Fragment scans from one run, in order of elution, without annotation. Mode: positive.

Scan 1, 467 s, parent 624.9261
622.030	100
621.420	24
117.096	21
623.033	12
175.137	11
598.903	9
540.011	8
621.920	8
593.352	7
535.311	6
477.267	6
419.227	6
361.186	6
233.177	6
205.110	5
99.085	5
157.125	5
313.206	5
591.392	5
147.068	5
598.404	5
157.107	5
81.038	5
87.051	4
447.298	4
303.147	4
115.081	4
103.044	4

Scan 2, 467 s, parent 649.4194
649.417	100
471.381	7
131.076	6
647.434	5
335.258	4
175.139	3
117.098	3
99.088	3
389.259	3
579.339	3
233.181	2
353.204	2
637.374	2
620.401	2
405.218	2
472.398	2
336.264	2
614.402	2
646.458	2
620.909	2
624.854	2
115.080	1
133.093	1
463.254	1

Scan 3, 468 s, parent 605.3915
605.391	100
165.095	4
117.095	4
576.892	3
175.136	2
375.200	2
265.052	2
491.290	2
103.045	2
433.240	2
313.201	2
459.250	2
603.411	2
576.391	2
389.252	1
603.329	1
549.324	1
331.215	1
157.106	1
317.161	1
434.247	1
339.290	1
186.129	1
602.381	1
602.060	1
99.085	1
145.090	1
431.391	1

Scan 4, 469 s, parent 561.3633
561.363	100
525.353	31
525.857	23
526.354	8
558.356	7
131.076	7
558.021	5
558.693	4
117.096	3
559.375	3
403.234	2
505.328	2
389.251	2
103.082	2
558.422	2

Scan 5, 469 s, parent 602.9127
265.051	100
459.251	95
576.391	94
599.405	86
491.284	84
599.899	83
117.096	74
433.245	62
145.088	60
175.136	57
441.242	50
317.160	47
375.198	41
157.125	40
103.044	39
569.387	38
313.206	37
576.891	37
233.174	35
165.096	34
601.400	33
259.119	31
318.164	30
291.224	27
492.279	25
376.204	25

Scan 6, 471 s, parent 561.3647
561.366	100
525.355	33
525.857	26
558.367	16
559.373	11
558.026	11
526.350	9
558.691	8
526.871	6
117.059	6
145.089	4
99.084	4

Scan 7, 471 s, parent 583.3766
583.378	100
145.090	6
554.370	6
339.293	5
554.878	3
175.136	2
389.220	2
117.061	2
331.210	2
117.098	2
563.347	1
108.090	1
233.184	1
273.137	1
545.360	1
313.190	1
115.081	1
555.883	1
99.087	1

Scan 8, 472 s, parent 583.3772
583.377	100
145.089	4
554.376	4
339.290	3
117.096	3
554.876	3
389.225	2
331.179	2
505.297	2
563.342	1
175.136	1
447.258	1
555.383	1
371.245	1
447.297	1
146.096	1
99.087	1
117.056	1
175.099	1
186.130	1
233.178	1
255.154	1
131.076	1
448.267	1

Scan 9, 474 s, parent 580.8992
554.378	100
145.092	64
117.096	58
563.342	54
339.293	54
175.103	49
447.262	47
331.179	40
389.219	38
554.871	33
577.893	31
505.304	28
555.387	28
577.404	28
157.128	26
175.133	25
579.361	25
146.094	24
389.254	23
371.243	21

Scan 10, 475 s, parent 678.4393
678.438	100
117.095	7
175.137	4
649.433	4
642.931	3
637.393	2
331.214	2
233.180	2
157.108	2
313.198	2
676.407	2
131.074	2
186.123	2
99.087	2
115.078	2
642.428	2
675.422	2
87.047	2
649.944	1
505.347	1
579.332	1
133.089	1
347.169	1
193.118	1
676.469	1

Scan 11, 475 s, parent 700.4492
700.451	100
117.095	5
175.137	5
389.254	3
623.364	3
449.241	2
313.202	2
131.074	2
186.129	2
115.080	2
507.283	2
99.084	2
681.403	2
331.207	2
103.043	2
566.330	1
447.289	1
157.111	1
333.161	1
89.065	1
391.193	1
565.317	1
147.070	1
390.257	1
233.176	1
87.049	1
101.099	1
671.440	1

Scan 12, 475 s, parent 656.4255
656.424	100
117.095	5
620.912	3
361.187	2
131.076	2
175.138	2
620.416	2
447.298	2
651.389	2
596.056	2
535.310	2
157.108	1
419.221	1
233.176	1
389.256	1
621.421	1
209.101	1
115.080	1
596.385	1
103.045	1
119.076	1

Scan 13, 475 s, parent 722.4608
722.463	100
117.097	6
175.136	5
313.201	4
319.139	3
99.086	3
389.250	3
87.051	3
667.394	3
609.347	3
693.470	3
233.177	2
447.295	2
133.089	2
81.038	2
435.220	2
505.332	2
581.354	2
186.130	2
180.091	2
377.177	2
551.329	2
131.076	2
720.510	2
273.181	2
327.206	2
686.417	2
493.263	1

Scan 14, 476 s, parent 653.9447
175.139	100
117.096	93
650.426	56
620.916	52
131.074	51
651.396	40
535.312	39
620.417	37
651.450	35
361.189	32
627.430	30
652.394	30
596.404	29
157.127	28
115.080	28
447.296	27
477.268	26
389.241	26
596.063	25
419.231	24
99.084	23
233.180	23
593.350	22
627.923	22
651.085	22
234.180	21
313.200	21
87.051	20

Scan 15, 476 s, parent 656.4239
656.423	100
117.096	4
175.138	4
131.076	2
593.355	2
477.263	2
99.087	2
233.178	2
389.254	2
419.225	2
621.414	1
620.913	1
651.393	1
157.110	1
103.043	1
627.412	1
620.403	1
535.319	1
108.094	1
627.918	1
313.195	1
654.406	1
371.247	1
361.189	1
103.080	1
172.095	1
331.210	1
652.396	1

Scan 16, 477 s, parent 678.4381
678.437	100
175.136	4
117.097	4
103.044	2
521.292	2
579.335	2
389.254	2
186.130	2
157.112	1
463.255	1
233.179	1
313.200	1
131.074	1
405.204	1
637.374	1
650.441	1
642.429	1
406.222	1
347.175	1
215.144	1
649.452	1
447.293	1
649.939	1
177.116	1
522.299	1
675.467	1
99.087	1
331.211	1

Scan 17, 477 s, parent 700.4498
700.451	100
117.096	5
175.137	3
623.362	3
681.404	2
671.447	2
233.179	2
391.200	2
565.318	2
313.199	2
157.109	2
447.296	2
333.154	2
115.082	2
671.948	2
331.207	2
389.254	1
449.237	1
87.050	1
507.286	1
215.148	1
505.332	1
291.228	1
133.090	1
235.121	1
89.065	1
683.420	1
81.036	1

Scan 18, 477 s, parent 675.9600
117.097	100
672.451	90
175.139	65
347.173	53
103.044	45
637.374	41
672.947	38
115.080	38
649.926	38
233.176	37
521.291	34
157.127	34
579.330	33
313.199	32
463.253	32
191.098	22
389.255	21
447.300	21
131.075	21
99.086	20
157.109	18
448.297	18
649.435	17
650.439	16
186.129	16
671.942	16
405.216	15
672.378	15

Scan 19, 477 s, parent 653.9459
117.095	100
175.138	81
419.228	74
651.397	67
593.351	54
627.414	49
447.295	46
103.044	43
535.311	42
186.131	41
650.433	41
313.201	38
361.188	35
477.271	33
99.086	33
157.125	31
505.334	30
627.918	30
233.180	25
331.214	24
650.916	22
291.218	22
389.252	20
429.282	18
620.931	18
131.074	18
478.271	17
591.728	17

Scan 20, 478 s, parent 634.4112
634.411	100
117.095	4
433.240	3
175.137	3
87.049	2
375.204	2
605.402	2
353.233	2
491.284	2
605.905	2
99.086	2
233.176	2
115.080	2
631.453	2
549.325	2
606.415	2
103.045	2
337.238	2
598.901	1
598.400	1
131.075	1
161.085	1
157.128	1
632.409	1
103.080	1
313.214	1
157.108	1
599.408	1

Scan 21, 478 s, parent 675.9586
672.453	100
117.096	42
672.952	39
175.138	24
103.045	20
671.945	20
637.384	20
233.178	20
347.170	18
186.130	17
521.296	16
580.344	16
157.127	14
313.200	13
405.207	12
87.050	12
99.087	12
447.302	12
463.248	11
673.462	10
522.292	10
650.438	10
389.251	9
176.141	9
672.380	8
133.092	8
649.943	8
331.214	8

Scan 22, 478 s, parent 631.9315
175.137	100
117.096	90
103.044	65
233.178	48
607.365	45
108.092	39
549.320	39
605.413	38
605.910	35
433.243	32
353.230	32
157.111	31
389.254	30
161.087	30
313.198	28
337.238	26
629.437	25
628.427	24
375.202	23
598.404	23
87.052	20
99.086	20
335.211	19
317.155	18
491.289	18
186.126	17
447.291	17
561.375	15

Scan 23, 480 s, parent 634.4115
634.412	100
117.097	3
491.284	3
433.242	2
103.045	2
175.138	2
605.407	2
375.203	2
605.908	2
317.159	2
631.452	2
607.371	1
371.242	1
313.201	1
549.330	1
331.215	1
631.395	1
161.086	1
447.295	1
389.256	1
131.077	1
233.180	1
353.231	1
376.203	1
598.900	1
87.049	1
99.086	1
255.164	1

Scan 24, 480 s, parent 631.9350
117.097	100
175.138	99
233.177	82
605.409	64
103.043	63
115.081	62
628.422	62
491.281	53
549.327	52
375.194	51
605.905	49
157.125	47
433.240	47
331.212	41
389.254	37
447.294	36
161.087	32
607.357	30
628.936	29
87.051	28
99.085	27
629.435	26
157.106	25
186.127	23
505.333	21
488.329	20
176.141	19
317.159	19

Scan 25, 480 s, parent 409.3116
151.081	100
191.110	30
149.100	18
113.004	14
189.130	13
147.121	12
205.127	10
152.082	9
169.030	9
299.202	8
95.089	8
135.120	8
109.105	8
203.187	6
81.073	6
205.093	6
217.127	5
189.097	5
119.092	5
409.309	5
123.084	5
317.202	5

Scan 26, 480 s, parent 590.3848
590.385	100
554.377	43
554.877	22
555.375	9
131.076	6
117.096	4
403.239	3
587.422	3
532.683	3
411.359	2
175.139	2
533.016	2
447.292	2
103.082	2
389.244	2
555.888	2

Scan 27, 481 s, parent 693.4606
693.461	100
690.431	19
691.450	16
117.096	10
656.428	10
131.076	7
175.137	5
656.925	4
371.245	4
689.917	3
233.176	3
447.296	3
186.128	3
313.202	2
435.268	2
389.250	2
103.044	2
133.091	2
103.081	2
493.299	2

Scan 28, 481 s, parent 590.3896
590.383	100
554.373	44
554.879	24
555.377	11
131.076	10
175.137	7
117.096	7
411.365	7
389.253	6
532.690	4
313.202	3
343.169	3
371.246	3
555.884	3
403.234	3
533.014	3
117.059	3
553.359	3
587.439	3
345.184	2
533.689	2

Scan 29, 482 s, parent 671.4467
671.445	100
634.413	14
117.097	10
131.073	7
634.916	7
389.249	7
667.924	5
367.198	5
177.117	5
175.135	4
669.418	4
157.127	4
635.417	4
233.178	3
668.921	3
668.430	3
565.352	3
449.272	3
391.229	3
343.189	2

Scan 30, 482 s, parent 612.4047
612.398	100
117.096	5
389.227	3
279.236	3
447.258	3
583.400	3
552.039	3
175.137	2
583.893	2
184.077	2
157.105	2
584.390	2
233.179	2
186.127	2
583.349	2
131.074	2
255.162	1
313.207	1
291.220	1
563.357	1
505.302	1

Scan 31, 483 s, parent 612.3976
612.398	100
583.400	5
117.097	4
583.895	4
117.061	3
505.303	2
175.139	2
279.239	2
389.221	2
447.297	2
131.074	2
447.256	2
261.227	1
564.346	1
429.286	1
390.220	1
389.258	1
576.406	1
280.240	1
563.352	1
313.197	1
331.212	1
610.350	1
184.074	1
99.086	1
157.128	1
314.201	1
115.079	1

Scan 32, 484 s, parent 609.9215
117.096	100
175.137	85
583.393	83
583.899	58
606.417	55
447.270	53
331.174	44
233.176	43
389.215	42
505.297	36
505.335	35
108.091	32
606.715	29
563.336	29
81.077	29
584.403	28
175.101	27
186.131	27
279.239	25
607.434	25
606.920	24
564.382	23
215.151	23
390.258	23
277.223	23
552.358	22
429.293	22
157.108	21

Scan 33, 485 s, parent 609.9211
325.215	100
326.218	83
117.096	18
327.224	15
389.210	14
389.252	13
607.441	12
563.340	12
583.399	12
505.290	11
606.409	11
131.075	9
606.921	8
175.136	8
583.903	8
331.206	8
117.061	8
447.304	6
313.203	6
99.086	6
447.263	5
371.247	5
157.120	5
255.161	4
233.180	4
545.346	4

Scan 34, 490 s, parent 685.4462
685.444	100
117.096	5
175.136	3
656.437	2
447.294	2
593.349	2
419.230	2
535.309	2
157.108	2
313.203	2
103.044	2
477.267	2
651.397	2
389.255	2
157.127	2
233.178	1
361.188	1
331.210	1
656.945	1
371.239	1
536.324	1
255.163	1
115.081	1
234.184	1
215.151	1
478.278	1
186.128	1
594.361	1

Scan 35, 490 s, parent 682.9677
117.097	100
175.137	62
593.349	41
157.109	36
103.044	36
233.181	33
679.459	32
651.394	32
361.185	31
147.070	29
389.254	27
656.448	27
535.309	27
115.080	27
419.227	26
656.942	23
477.270	23
331.212	22
99.087	22
108.091	20
680.455	19
313.202	19
447.295	17
87.050	17
303.148	16
205.113	16
681.463	15
505.333	15

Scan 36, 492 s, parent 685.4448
685.445	100
175.138	6
117.096	4
389.253	3
186.128	3
99.086	3
477.274	3
157.107	3
651.392	3
419.228	3
447.292	2
593.353	2
157.126	2
361.183	2
535.312	2
331.209	2
313.203	2
103.044	1
233.173	1
303.143	1
656.449	1
255.160	1
656.949	1
133.091	1
683.418	1
362.191	1
371.238	1
681.436	1

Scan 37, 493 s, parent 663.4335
663.432	100
117.097	5
175.136	3
549.324	3
607.365	3
389.257	3
634.433	2
661.461	2
433.248	2
186.127	2
331.214	2
447.302	2
491.285	2
103.045	2
157.108	2
313.202	2
375.201	2
550.332	1
99.086	1
161.086	1
635.423	1
563.373	1
505.333	1
317.162	1
634.930	1
233.179	1
434.253	1
487.326	1

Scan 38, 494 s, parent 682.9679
679.459	100
679.960	62
117.096	35
175.138	35
233.179	26
680.466	23
115.080	22
678.952	21
103.043	20
681.460	20
157.108	18
313.203	14
419.223	13
651.394	13
186.130	13
361.184	12
680.100	12
680.425	11
477.269	11
131.075	10
535.302	9
447.295	9
603.915	9
625.416	9
116.084	8
656.449	8
147.071	8
536.310	8

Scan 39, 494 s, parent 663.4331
663.433	100
117.096	7
660.431	4
433.241	3
375.202	3
491.286	3
233.180	3
175.137	3
331.212	3
103.044	3
389.251	2
607.376	2
634.931	2
634.429	2
99.084	2
157.107	2
157.127	1
371.240	1
405.251	1
661.082	1
550.325	1
661.455	1
313.199	1
660.353	1
447.297	1
549.321	1
255.157	1
563.369	1

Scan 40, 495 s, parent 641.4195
641.420	100
117.095	6
175.138	5
612.418	3
581.383	3
581.723	3
612.930	2
613.422	2
389.249	2
389.223	2
563.346	2
447.285	2
115.081	2
621.390	2
429.284	2
233.177	2
157.127	1
186.128	1
117.059	1
505.300	1
313.203	1
99.085	1
605.911	1

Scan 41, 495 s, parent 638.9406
117.097	100
612.919	88
581.385	77
175.139	71
447.296	64
389.216	60
635.734	57
612.414	54
233.179	53
389.258	47
581.723	47
505.301	44
313.201	43
99.087	43
563.343	41
331.213	38
157.105	37
621.380	35
87.048	34
637.397	34
215.146	31
636.416	28
582.053	28
613.423	27
117.061	26
487.325	26
108.091	25
635.408	25

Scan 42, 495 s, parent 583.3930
583.394	100
389.254	12
117.096	10
447.291	10
563.375	7
175.136	7
313.198	6
131.076	6
233.178	6
505.335	6
564.383	5
429.294	4
145.092	4
371.251	4
513.314	3
487.329	3
89.067	3
580.372	3

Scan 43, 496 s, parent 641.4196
641.419	100
612.417	5
117.095	3
505.303	3
612.918	3
621.379	2
175.136	2
447.260	2
447.295	2
233.178	2
389.257	2
117.060	2
563.338	2
99.085	2
389.218	2
331.215	1
613.417	1
505.350	1
331.177	1
313.200	1
157.108	1
186.113	1
563.379	1
581.723	1
371.240	1
390.259	1
581.383	1
506.306	1

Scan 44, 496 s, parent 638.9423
117.095	100
175.138	93
612.417	90
447.264	69
115.080	54
505.298	50
635.436	48
621.390	46
233.176	46
612.915	46
389.249	35
117.057	34
563.338	34
636.075	34
331.176	33
371.242	32
613.424	30
637.435	27
99.086	27
313.200	26
635.732	26
87.052	25
622.391	25
157.127	24
186.126	23
637.393	23
389.212	22
157.109	22

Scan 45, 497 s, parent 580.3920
117.095	100
331.213	54
99.085	53
447.295	52
505.334	49
371.244	45
461.275	39
563.375	39
564.393	37
389.253	35
577.365	35
539.314	34
577.693	32
481.260	32

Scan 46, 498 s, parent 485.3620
485.362	100
483.385	12

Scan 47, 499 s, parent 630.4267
117.097	100
389.216	75
447.260	65
627.416	63
621.384	56
117.058	55
563.339	52
505.298	50
175.141	49
99.087	47
371.207	42
175.103	38
389.251	37
313.199	36
628.398	35
491.312	33
626.913	33
115.083	32
619.371	31
493.301	30
564.337	29
144.084	28
375.242	25
590.879	25
331.210	25
572.057	25
349.183	24
535.351	24

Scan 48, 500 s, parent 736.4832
736.481	100
117.097	8
175.137	4
637.374	3
389.251	3
447.296	3
695.425	3
186.129	3
233.180	3
99.089	2
103.044	2
347.175	2
521.290	2
579.344	2
313.197	2
463.249	2
405.213	2
157.109	2
331.213	1
371.240	1
707.971	1
696.428	1
157.127	1
255.161	1
115.080	1
131.075	1
505.336	1
545.367	1

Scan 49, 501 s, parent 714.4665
714.466	100
117.095	5
175.137	4
651.393	3
233.178	3
709.439	3
389.253	3
535.313	2
186.130	2
419.228	2
477.265	2
157.128	2
313.202	2
593.352	2
361.182	2
115.081	2
447.294	2
103.044	2
505.333	2
99.087	1
157.108	1
371.243	1
331.214	1
81.037	1
87.048	1
685.470	1
215.148	1
255.160	1

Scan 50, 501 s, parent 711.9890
175.136	100
117.096	92
651.398	47
157.126	42
447.293	41
477.270	41
186.127	37
419.226	37
708.475	35
99.086	33
389.253	33
505.337	32
233.176	31
593.349	30
685.464	27
685.977	26
709.430	25
157.110	25
361.184	24
103.044	22
172.097	22
115.080	21
710.453	21
147.070	20
291.219	19
331.214	19
313.200	19
255.160	18

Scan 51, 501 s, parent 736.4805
736.480	100
117.096	7
175.136	5
157.109	3
389.252	3
233.178	3
186.129	3
695.422	2
637.378	2
579.335	2
505.337	2
521.294	2
313.199	2
405.210	2
99.087	2
331.210	1
447.293	1
696.426	1
103.045	1
463.258	1
115.079	1
191.097	1
347.172	1
371.241	1
133.094	1
291.221	1
707.470	1
255.162	1

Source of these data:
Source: Mus musculus
MS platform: impact
Treatment: uninfected control
Method: LC-MS C18 positive ESI, maXis Impact
Material: feces
Infection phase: post
Extract: 50% methanol
Latitude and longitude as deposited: 32.84 N, 117.26 W
Time: day 28 post-infection
Health: healthy
